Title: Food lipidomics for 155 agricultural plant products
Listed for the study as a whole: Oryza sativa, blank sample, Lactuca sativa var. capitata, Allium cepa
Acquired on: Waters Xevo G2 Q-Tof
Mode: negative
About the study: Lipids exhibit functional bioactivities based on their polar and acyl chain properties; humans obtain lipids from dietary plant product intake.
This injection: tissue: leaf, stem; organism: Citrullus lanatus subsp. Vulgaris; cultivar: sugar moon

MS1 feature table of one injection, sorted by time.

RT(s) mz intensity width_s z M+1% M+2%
303 158.976 1.6e3 16 - - -
303 829.661 8.3e2 5 - - -
303 1044.692 1.4e3 4 - - -
303 767.571 9.4e2 2 - - -
304 833.607 1.2e3 3 - - -
304 828.653 1.8e3 5 - - -
304 998.513 1.9e3 2 - - -
304 1043.688 1.7e3 5 - - -
304 770.571 5.2e3 5 1 60 16
305 503.410 1.2e3 4 - - -
306 953.530 2.9e3 6 - - -
306 972.530 1.2e3 10 1 36 -
306 956.533 7.8e2 3 - - -
306 1067.517 7.5e2 3 - - -
307 998.521 1.1e3 5 1 85 40
307 858.624 8.3e2 3 - - -
307 986.514 7.8e2 8 1 77 -
308 970.526 4.0e3 9 1 64 -
308 790.628 8.2e2 3 - - -
308 997.520 1.6e3 4 - - -
308 100.934 1.5e3 26 - - -
308 197.809 1.1e3 6 - - -
309 969.524 5.7e3 8 - - -
309 877.625 1.1e3 4 1 71 -
309 842.593 9.5e2 9 - - -
309 1012.559 9.2e2 3 - - -
310 609.561 1.6e3 4 1 43 -
311 802.632 1.3e4 5 1 55 15
311 698.593 5.5e3 4 1 54 -
311 715.584 4.7e3 5 1 30 -
311 812.572 3.6e3 3 1 46 -
311 688.568 2.9e3 2 - - -
311 652.589 2.6e3 4 - - -
311 982.525 9.9e2 11 - - -
313 988.553 1.2e3 12 - - -
313 395.394 9.9e2 5 - - -
313 180.841 9.8e2 11 - - -
313 999.544 9.5e2 11 - - -
314 981.526 1.5e3 10 - - -
314 1081.403 1.2e3 8 - - -
314 199.805 7.8e2 9 - - -
315 937.532 6.3e5 6 1 74 41
315 951.548 1.7e4 6 1 74 44
315 931.509 1.0e3 7 - - -
315 937.983 9.5e2 6 - - -
315 1037.455 7.8e2 8 - - -
316 927.501 2.7e3 10 1 72 90
316 989.504 2.1e3 10 1 54 -
316 938.930 1.4e3 7 - - -
316 219.845 7.8e2 8 - - -
316 938.305 7.4e2 6 - - -
318 954.529 8.2e3 10 1 65 38
318 888.678 7.1e3 7 1 55 16
318 842.671 2.0e3 7 1 53 17
318 878.644 1.5e3 8 - - -
318 987.556 1.4e3 10 - - -
318 1054.511 1.2e3 12 - - -
318 991.524 1.0e3 13 - - -
319 1051.509 5.3e3 10 1 94 69
319 975.559 2.8e3 6 - - -
319 905.667 1.5e3 7 1 61 -
319 1005.527 8.0e2 6 - - -
320 976.555 2.9e3 6 1 72 41
320 1003.555 7.6e2 11 - - -
321 999.560 9.7e2 10 1 81 67
321 1045.698 7.9e2 5 1 81 -
322 879.637 3.9e3 6 1 66 23
322 804.646 1.1e3 6 1 66 -
323 997.555 2.5e3 5 - - -
323 195.812 7.7e2 20 - - -
325 998.554 1.3e3 5 - - -
325 669.453 9.7e2 3 - - -
325 869.605 9.2e2 5 - - -
325 816.648 2.1e3 4 1 51 -
325 872.675 1.4e3 5 1 51 -
326 700.601 1.4e3 2 - - -
326 796.583 1.9e3 14 1 57 -
326 887.656 1.8e3 5 - - -
326 862.639 1.5e3 5 1 37 -
326 176.844 1.3e3 14 - - -
326 871.667 1.7e3 2 - - -
326 824.667 8.8e2 3 - - -
327 702.581 2.7e3 5 1 50 50
327 683.603 2.3e3 4 1 22 -
327 827.592 1.3e3 5 - - -
327 712.609 4.1e3 4 - - -
327 729.601 3.7e3 4 1 38 13
327 860.637 2.4e3 5 - - -
327 730.600 2.2e3 4 1 22 -
327 666.605 2.0e3 4 1 35 11
327 699.589 2.0e3 4 1 70 22
327 672.573 1.2e3 4 1 37 -
327 870.668 4.6e3 4 1 50 -
327 869.599 1.0e3 2 - - -
327 682.599 4.0e3 5 - - -
327 826.590 2.3e3 3 - - -
327 888.661 1.3e3 5 - - -
327 985.651 7.7e2 3 1 50 -
328 861.643 1.2e3 5 - - -
328 713.616 2.0e3 4 1 26 -
